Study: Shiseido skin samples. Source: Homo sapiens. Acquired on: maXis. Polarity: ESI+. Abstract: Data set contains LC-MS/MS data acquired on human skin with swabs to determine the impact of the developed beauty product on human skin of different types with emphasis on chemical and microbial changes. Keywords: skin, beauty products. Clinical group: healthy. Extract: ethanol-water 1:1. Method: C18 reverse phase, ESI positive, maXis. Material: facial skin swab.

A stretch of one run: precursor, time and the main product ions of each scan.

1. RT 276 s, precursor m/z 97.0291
mass/charge,norm. int.
78.995,1000

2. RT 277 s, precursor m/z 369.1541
mass/charge,norm. int.
193.950,97
202.955,62
209.158,69
269.099,142
285.866,61
291.085,56
309.128,63
315.131,56
327.800,85
329.893,67
335.862,84
337.069,58
347.130,55
351.152,117
361.174,60
362.939,54
367.278,62
369.153,1000

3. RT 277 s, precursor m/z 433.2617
mass/charge,norm. int.
89.061,42
147.106,60
173.097,41
177.113,43
180.103,42
190.088,53
191.125,74
195.121,47
224.131,45
231.144,49
297.185,61
333.242,77
365.282,106
366.290,65
399.858,68
430.239,42
431.267,57
433.260,1000

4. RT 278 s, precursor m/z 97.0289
mass/charge,norm. int.
78.995,1000

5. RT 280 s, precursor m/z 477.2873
mass/charge,norm. int.
89.061,42
103.077,65
117.091,44
131.107,23
133.084,40
147.103,44
160.090,25
172.099,23
249.171,23
309.907,32
371.370,29
381.975,23
447.858,21
453.194,24
474.283,43
474.783,46
475.287,55
477.286,1000

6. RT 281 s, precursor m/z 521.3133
mass/charge,norm. int.
103.076,72
117.090,66
133.084,33
147.099,38
177.111,33
187.114,23
253.158,23
395.479,25
404.491,21
480.476,23
489.493,27
498.493,53
507.499,119
508.498,25
518.299,67
518.819,50
519.338,44
521.312,1000

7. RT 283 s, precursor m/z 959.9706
mass/charge,norm. int.
202.127,39
210.098,41
354.262,42
374.236,45
579.155,38
584.241,37
671.205,51
678.166,37
712.183,39
727.328,40
815.694,61
854.777,36
871.105,49
872.704,48
930.497,54
943.548,39
957.847,40
959.968,1000

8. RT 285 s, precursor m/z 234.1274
mass/charge,norm. int.
102.093,90
175.200,102
203.998,222
205.113,178
207.048,95
207.989,93
212.976,264
213.977,89
214.113,243
216.959,99
222.011,350
223.119,342
224.133,99
225.121,159
225.946,108
230.984,244
232.129,202
234.127,1000

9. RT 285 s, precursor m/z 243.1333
mass/charge,norm. int.
113.968,123
160.955,190
176.955,155
204.001,243
205.992,126
212.973,141
214.115,200
222.009,457
222.118,250
223.122,268
225.119,165
232.126,233
234.127,1000
234.192,116
234.243,141
240.022,370
241.030,152
243.130,980

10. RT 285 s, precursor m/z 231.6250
mass/charge,norm. int.
108.102,617
112.991,325
117.999,350
152.952,329
159.970,346
160.908,432
176.958,375
196.104,370
204.005,1000
209.950,375
214.112,395
214.983,370
215.113,288
222.011,313
222.753,268
223.930,469
227.744,387
227.962,284

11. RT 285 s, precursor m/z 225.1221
mass/charge,norm. int.
89.078,616
160.960,664
164.921,504
169.089,784
193.949,560
194.918,456
196.960,624
200.941,736
206.020,576
206.119,784
212.834,488
212.969,568
214.116,1000
214.192,552
215.099,576
216.114,832
216.992,872
222.747,720

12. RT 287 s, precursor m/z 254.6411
mass/charge,norm. int.
137.095,77
159.920,132
171.060,88
182.937,90
190.172,73
194.916,121
199.929,86
200.918,179
200.944,77
216.941,137
216.966,105
230.929,82
234.954,1000
235.059,103
235.949,268
239.157,97
243.125,77
252.957,286

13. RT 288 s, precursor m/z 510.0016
mass/charge,norm. int.
85.062,407
103.074,541
235.041,340
249.862,309
270.203,316
291.887,404
301.187,365
309.977,337
408.962,407
461.468,414
498.498,1000
498.570,323
503.652,389
506.810,404
506.837,302
507.498,772
507.825,305
508.501,635

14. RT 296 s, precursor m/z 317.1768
mass/charge,norm. int.
133.117,206
204.883,203
230.934,130
232.934,147
242.901,181
243.866,186
250.255,146
278.132,171
280.262,156
281.265,204
282.887,147
284.045,176
293.892,190
298.269,203
299.164,1000
300.167,598
301.300,163
317.173,641

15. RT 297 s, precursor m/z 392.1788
mass/charge,norm. int.
197.147,213
227.057,150
255.121,125
287.209,125
295.369,128
315.131,288
333.141,458
333.190,122
333.383,126
334.148,199
351.108,129
351.149,756
352.163,297
367.137,221
369.161,1000
370.164,150
371.161,116
387.170,466

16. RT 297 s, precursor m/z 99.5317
mass/charge,norm. int.
79.018,138
88.023,1000
91.029,334
97.007,122
97.030,157

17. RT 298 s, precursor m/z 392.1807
mass/charge,norm. int.
249.094,267
258.877,236
297.817,209
307.862,234
315.131,216
315.168,214
318.862,232
333.138,505
336.872,252
347.213,214
351.148,1000
352.016,209
352.161,314
369.158,749
369.200,205
370.162,343
372.879,305
390.348,223

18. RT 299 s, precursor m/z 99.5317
mass/charge,norm. int.
77.998,130
79.017,574
82.026,108
87.007,163
88.024,888
97.028,1000

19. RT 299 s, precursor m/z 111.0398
mass/charge,norm. int.
79.022,1000
87.002,221
88.020,208
100.922,117

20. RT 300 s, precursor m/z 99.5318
mass/charge,norm. int.
78.997,117
79.018,1000
80.991,202
88.023,739
88.121,63
89.871,163
91.945,88
97.029,554
98.028,302

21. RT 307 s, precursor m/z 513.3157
mass/charge,norm. int.
103.075,35
117.091,145
147.106,39
355.405,26
454.822,24
457.449,27
478.307,29
484.287,26
498.491,42
506.309,23
507.494,45
508.013,38
510.303,58
510.809,45
510.948,42
511.296,53
511.806,27
513.312,1000

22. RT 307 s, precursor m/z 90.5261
mass/charge,norm. int.
79.019,560
79.163,73
82.538,190
85.037,53
88.024,1000
88.854,135
90.526,279

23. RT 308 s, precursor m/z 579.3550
mass/charge,norm. int.
89.060,42
103.075,51
117.089,47
133.089,28
175.139,43
177.108,27
233.067,31
313.382,30
392.814,47
458.979,31
488.236,31
515.767,35
548.617,35
562.402,31
576.348,35
576.845,65
577.404,61
579.350,1000

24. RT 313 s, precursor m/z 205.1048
mass/charge,norm. int.
84.089,358
95.092,308
109.102,449
123.114,221
140.001,1000
141.004,236
143.996,276
176.026,494
183.173,970
184.176,606
186.004,371
188.957,223
188.981,341
194.101,211
194.230,218
195.114,263
199.069,298
203.102,374

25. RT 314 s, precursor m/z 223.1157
mass/charge,norm. int.
85.102,390
98.976,333
137.968,410
140.002,886
143.104,362
158.011,951
167.996,492
173.992,345
176.027,496
182.933,419
183.178,849
184.936,415
193.944,614
194.960,366
203.100,577
204.024,654
214.150,1000
218.953,325

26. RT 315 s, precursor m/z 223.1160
mass/charge,norm. int.
174.956,613
177.979,589
180.950,653
185.952,863
186.001,476
189.004,573
194.152,1000
199.931,879
205.932,702
206.980,686
208.197,476
208.884,387
210.119,339
214.138,653
214.940,855

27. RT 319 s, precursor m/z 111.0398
mass/charge,norm. int.
79.017,242
87.004,130
88.022,566
97.030,1000

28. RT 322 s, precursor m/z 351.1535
mass/charge,norm. int.
108.044,35
161.127,31
263.909,33
269.188,29
283.183,31
285.181,36
286.864,31
287.189,63
309.123,33
314.852,35
315.128,249
327.169,40
328.884,38
331.896,35
333.140,516
334.141,46
349.181,100
351.150,1000

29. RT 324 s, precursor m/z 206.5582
mass/charge,norm. int.
105.033,1000
133.977,67
152.947,149
160.988,284
164.081,133
173.023,129
180.010,257
188.948,42
195.162,222

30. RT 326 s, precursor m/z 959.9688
mass/charge,norm. int.
250.114,82
337.077,86
456.110,84
585.783,146
625.031,112
693.289,86
743.373,125
780.303,119
835.018,79
839.979,99
843.857,83
871.842,97
888.160,98
898.713,110
920.942,101
956.047,83
957.823,101
959.965,1000

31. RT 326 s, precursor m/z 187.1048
mass/charge,norm. int.
109.100,573
133.977,427
150.004,505
168.920,1000
170.956,689
173.023,466
178.166,184
183.170,971

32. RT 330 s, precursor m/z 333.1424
mass/charge,norm. int.
113.133,156
194.897,117
197.046,127
223.083,117
243.122,145
258.899,159
269.208,118
283.892,181
287.187,139
312.924,123
314.306,147
315.127,247
316.144,313
321.131,188
330.915,246
331.172,198
331.224,220
333.140,1000

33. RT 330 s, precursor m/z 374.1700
mass/charge,norm. int.
254.251,176
255.231,127
256.237,79
269.180,70
287.213,69
305.200,116
315.134,65
316.127,109
333.105,62
333.142,384
336.892,114
337.388,68
342.152,73
351.152,1000
355.147,68
369.161,676
372.214,110
374.166,86

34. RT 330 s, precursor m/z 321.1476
mass/charge,norm. int.
193.938,96
196.910,168
205.918,108
224.025,87
228.121,54
233.064,62
261.883,64
274.891,78
277.098,56
280.225,110
290.905,57
299.910,88
300.896,65
309.917,57
312.051,85
317.048,84
319.223,172
321.150,1000

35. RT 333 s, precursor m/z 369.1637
mass/charge,norm. int.
193.008,42
193.943,55
223.136,33
240.134,43
251.166,61
263.137,32
269.177,68
281.924,34
287.193,142
291.198,44
292.352,32
315.121,98
333.138,264
339.387,34
351.152,1000
352.155,129
353.149,47
369.162,305

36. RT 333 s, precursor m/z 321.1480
mass/charge,norm. int.
180.174,88
198.774,16
204.881,70
205.919,64
207.052,127
212.914,96
226.901,34
227.145,9
262.916,79
277.102,72
292.811,71
296.113,20
303.860,87
304.190,83
315.901,85
318.858,57
319.219,219
321.151,1000

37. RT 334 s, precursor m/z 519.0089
mass/charge,norm. int.
85.067,152
95.006,144
103.076,533
117.094,423
131.104,172
145.013,137
184.074,215
207.143,154
395.481,211
402.965,170
439.816,147
493.261,162
498.489,529
507.498,1000
508.004,225
516.531,150
516.628,211
517.101,166

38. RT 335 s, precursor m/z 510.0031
mass/charge,norm. int.
89.062,282
103.075,668
133.090,191
177.112,208
191.128,173
203.060,204
245.133,170
247.927,171
321.948,159
333.139,184
339.212,164
348.205,191
360.211,163
375.705,167
414.891,171
498.490,921
507.499,1000
508.001,450

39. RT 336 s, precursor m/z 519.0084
mass/charge,norm. int.
103.075,87
131.053,45
184.074,1000
185.081,57
233.069,49
321.929,45
330.184,48
387.222,54
428.937,47
451.489,49
471.857,41
477.930,46
496.304,60
498.489,278
502.042,43
507.498,367
516.018,41
516.475,46

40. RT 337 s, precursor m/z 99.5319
mass/charge,norm. int.
79.017,386
88.023,1000
97.029,555

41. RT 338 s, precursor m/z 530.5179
mass/charge,norm. int.
165.093,688
197.051,778
262.908,743
272.925,826
280.924,694
297.932,750
309.192,764
352.171,806
444.424,639
476.799,694
479.980,1000
481.938,806
490.122,674
498.597,799
507.495,757
510.834,875
510.970,924
527.839,750

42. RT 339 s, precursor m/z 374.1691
mass/charge,norm. int.
116.109,72
163.143,66
205.922,82
255.837,77
293.124,94
294.819,76
305.131,70
315.129,193
333.142,236
351.151,1000
352.159,199
353.144,111
353.191,96
359.009,79
366.167,82
369.165,419
370.173,79
371.157,118

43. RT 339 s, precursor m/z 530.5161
mass/charge,norm. int.
200.924,403
321.924,412
353.838,403
359.220,433
436.228,479
451.976,403
453.953,407
463.801,428
468.226,437
495.208,395
501.237,462
507.499,1000
507.909,475
507.999,386
511.381,386
513.557,504
516.510,407
528.403,525

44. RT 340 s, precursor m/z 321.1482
mass/charge,norm. int.
173.114,68
196.913,65
205.917,66
216.926,83
223.934,164
233.068,110
241.941,108
242.942,136
249.148,68
251.904,64
258.913,81
261.910,106
276.095,66
299.026,87
301.079,63
301.871,77
319.231,106
321.149,1000

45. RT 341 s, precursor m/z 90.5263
mass/charge,norm. int.
88.023,1000

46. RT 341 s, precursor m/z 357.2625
mass/charge,norm. int.
256.864,35
259.052,44
274.850,47
290.893,63
291.900,34
296.296,107
299.896,34
315.124,50
318.132,41
321.171,38
334.727,41
335.192,35
350.289,40
351.029,37
351.150,120
352.148,66
355.147,67
357.260,1000

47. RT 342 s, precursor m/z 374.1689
mass/charge,norm. int.
97.101,57
237.005,65
297.305,55
315.134,113
321.024,60
332.962,60
333.141,241
334.144,74
336.881,91
351.153,1000
352.002,79
352.151,157
353.015,60
354.151,105
359.995,57
361.011,58
369.161,421
369.199,61

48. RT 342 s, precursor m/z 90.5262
mass/charge,norm. int.
79.021,190
88.023,1000
90.528,219

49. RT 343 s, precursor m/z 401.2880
mass/charge,norm. int.
214.914,37
251.938,36
261.013,32
271.125,37
282.279,1000
283.281,152
284.297,39
315.131,31
322.388,36
349.287,33
362.392,31
380.943,30
401.286,765

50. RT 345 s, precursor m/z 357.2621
mass/charge,norm. int.
184.927,96
226.896,69
233.008,80
233.912,118
240.240,96
263.019,130
263.920,113
265.940,80
270.236,79
294.871,87
297.196,78
297.898,78
304.327,107
308.908,173
337.396,94
338.857,72
351.146,73
357.264,1000

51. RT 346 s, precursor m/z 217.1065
mass/charge,norm. int.
171.012,51
192.189,181
192.974,75
197.934,95
199.953,64
205.048,82
210.117,90
212.970,154
217.103,1000

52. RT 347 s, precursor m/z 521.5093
mass/charge,norm. int.
161.112,106
185.993,100
223.147,93
292.906,95
306.869,97
323.179,105
338.271,94
370.040,117
386.472,110
424.190,144
445.772,115
495.041,170
498.494,434
498.995,197
499.513,98
507.499,1000
508.000,348
516.512,131

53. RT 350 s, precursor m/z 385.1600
mass/charge,norm. int.
213.037,94
223.136,160
225.148,219
243.164,244
261.173,150
269.174,143
287.193,210
294.830,122
303.196,104
305.200,299
306.201,185
327.250,172
349.142,109
353.878,106
367.143,1000
368.149,278
369.148,122
385.161,713

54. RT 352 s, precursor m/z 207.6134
mass/charge,norm. int.
81.069,356
84.984,370
95.086,388
123.114,242
129.832,39
134.067,267
140.000,246
142.018,363
160.031,395
167.016,242
170.964,260
175.799,39
176.026,456
186.016,402
188.973,1000
204.016,185
205.022,530

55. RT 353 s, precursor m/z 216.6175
mass/charge,norm. int.
98.972,495
132.087,778
141.050,1000
156.967,930
167.987,980
172.928,192
178.995,172

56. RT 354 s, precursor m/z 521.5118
mass/charge,norm. int.
195.100,171
250.911,221
322.891,199
424.475,180
431.192,182
451.500,234
454.934,273
459.238,205
474.950,229
481.228,253
498.488,660
498.656,174
498.995,324
505.268,204
507.499,1000
508.001,556
516.502,208
519.326,194

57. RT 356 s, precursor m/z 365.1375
mass/charge,norm. int.
180.964,788
194.073,489
195.129,642
217.018,686
221.155,307
231.049,358
263.131,350
295.097,350
297.901,372
305.165,555
309.173,613
309.911,387
329.218,992
330.230,525
345.909,1000
346.393,576
363.184,693
363.264,927

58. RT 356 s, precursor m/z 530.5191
mass/charge,norm. int.
101.056,422
244.905,519
245.934,544
249.066,511
271.924,498
307.154,570
327.734,548
362.164,426
374.154,414
395.478,633
403.937,409
436.274,570
498.491,1000
505.304,468
507.503,405
519.329,418
521.285,565
528.337,468

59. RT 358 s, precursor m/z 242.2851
mass/charge,norm. int.
85.101,222
97.968,224
150.969,189
185.903,255
213.917,210
213.940,238
232.163,187
234.133,166
242.289,1000

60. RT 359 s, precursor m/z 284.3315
mass/charge,norm. int.
97.100,79
165.143,24
172.954,94
177.121,84
195.071,128
219.777,15
222.935,67
235.912,90
239.817,15
245.908,40
246.986,67
248.939,54
249.940,84
268.947,54
269.914,71
284.331,1000

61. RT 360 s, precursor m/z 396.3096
mass/charge,norm. int.
113.136,58
121.063,59
167.080,71
171.930,60
243.165,50
266.847,50
283.899,54
287.195,52
296.295,141
301.206,88
314.839,75
350.229,49
356.892,55
363.158,70
381.160,188
382.699,64
388.924,49
396.308,1000

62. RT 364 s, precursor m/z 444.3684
mass/charge,norm. int.
113.135,184
123.117,184
208.896,275
233.064,136
244.919,133
254.880,201
255.851,212
263.912,153
271.931,214
338.348,183
382.279,142
387.849,157
398.915,179
418.162,122
423.244,221
441.740,144
442.200,122
444.372,1000

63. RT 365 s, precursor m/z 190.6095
mass/charge,norm. int.
103.023,385
109.093,271
112.026,321
123.116,171
131.002,475
132.070,247
135.941,375
149.012,1000
155.096,274
167.022,348
167.942,291
169.155,281
172.994,161
184.006,254
188.101,304

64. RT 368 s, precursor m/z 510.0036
mass/charge,norm. int.
223.091,218
227.206,263
240.121,215
277.102,230
295.259,254
344.830,273
384.891,230
415.496,258
446.838,249
463.825,261
484.257,278
498.506,323
498.999,246
501.009,273
506.400,270
507.497,1000
507.810,223
507.995,330

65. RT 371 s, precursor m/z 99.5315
mass/charge,norm. int.
79.018,772
87.004,203
88.022,726
97.029,1000

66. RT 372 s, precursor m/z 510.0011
mass/charge,norm. int.
117.091,387
133.086,461
191.093,312
207.008,384
227.205,438
241.177,269
270.117,269
320.914,355
329.887,261
335.841,289
383.747,358
398.371,261
435.191,264
498.490,1000
507.498,785
507.818,510
507.990,350
508.311,496

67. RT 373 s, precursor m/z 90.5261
mass/charge,norm. int.
79.019,472
88.024,1000
88.039,275
88.524,237

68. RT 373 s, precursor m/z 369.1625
mass/charge,norm. int.
136.927,97
172.943,146
190.956,159
241.946,97
257.111,97
279.908,75
283.260,118
305.870,92
322.312,383
323.311,127
324.323,85
327.188,77
333.143,135
353.806,67
355.045,93
367.036,102
367.367,560
369.162,1000

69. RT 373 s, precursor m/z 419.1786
mass/charge,norm. int.
131.084,103
133.083,80
196.086,108
224.892,101
269.918,85
330.388,88
330.884,79
339.860,87
344.803,88
355.868,85
365.141,126
366.154,108
369.870,117
383.155,192
388.885,87
401.174,249
402.171,77
419.175,1000

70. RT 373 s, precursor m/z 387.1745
mass/charge,norm. int.
136.918,144
138.907,102
172.940,283
190.956,267
221.923,143
226.856,110
259.083,133
271.161,167
271.931,150
308.180,135
328.844,163
361.903,121
369.162,1000
370.168,170
370.217,128
385.173,116
385.288,476
387.174,765

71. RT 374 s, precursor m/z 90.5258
mass/charge,norm. int.
79.018,364
88.024,1000
90.529,205

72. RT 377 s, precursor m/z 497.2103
mass/charge,norm. int.
162.993,39
210.957,89
254.950,76
257.105,97
272.960,90
275.116,242
287.058,43
290.974,48
293.127,216
294.131,46
305.067,58
323.084,142
385.087,106
403.094,106
461.937,38
479.199,52
479.293,44
497.210,1000

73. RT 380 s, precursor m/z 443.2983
mass/charge,norm. int.
109.103,58
188.073,65
218.109,59
259.092,69
284.143,65
311.910,61
315.097,78
333.101,61
358.310,79
366.164,60
367.217,58
401.138,63
419.179,185
424.218,73
425.314,67
427.393,63
441.007,78
443.297,1000

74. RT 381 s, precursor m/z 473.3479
mass/charge,norm. int.
167.104,37
181.071,46
223.933,61
271.918,35
275.841,47
295.830,46
297.077,36
337.172,43
361.209,38
375.817,37
395.175,47
410.829,37
451.193,41
464.246,45
464.494,38
470.776,40
471.324,38
473.347,1000
